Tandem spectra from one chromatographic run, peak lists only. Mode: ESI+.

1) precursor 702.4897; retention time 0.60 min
292.7837|1000
294.7808|723
80.9473|437
352.7389|344
256.8196|341
350.7419|316
290.7868|304
198.8613|190
196.8643|170
82.9443|166
254.8214|158
296.7778|148
258.8171|141
234.8252|137
410.6964|87
354.7346|82
252.8368|73
232.8289|65
348.7451|62
408.6982|61
236.8218|58
138.9060|55

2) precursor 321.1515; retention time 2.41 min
321.1484|1000
303.1402|687
289.1174|47
257.1855|21

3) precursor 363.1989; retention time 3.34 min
363.1976|1000
305.1562|6

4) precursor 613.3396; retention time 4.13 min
613.3383|1000

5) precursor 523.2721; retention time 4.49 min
523.2722|1000

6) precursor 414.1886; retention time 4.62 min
273.1689|1000
255.1575|391
265.1517|316
130.9083|228

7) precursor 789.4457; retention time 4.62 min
789.4428|1000
789.6243|30

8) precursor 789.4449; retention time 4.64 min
789.4420|1000
789.5651|34
789.6232|31

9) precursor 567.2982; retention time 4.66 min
567.3013|1000
463.2498|30
464.2539|9
184.0738|6
479.2079|6

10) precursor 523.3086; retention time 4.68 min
523.3073|1000
523.4039|27

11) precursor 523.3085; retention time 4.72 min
523.3080|1000

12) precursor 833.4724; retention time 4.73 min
833.4688|1000
833.6661|39
833.6019|37

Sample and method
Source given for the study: environmental samples
Acquired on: LTQ Orbitrap Elite
Sample: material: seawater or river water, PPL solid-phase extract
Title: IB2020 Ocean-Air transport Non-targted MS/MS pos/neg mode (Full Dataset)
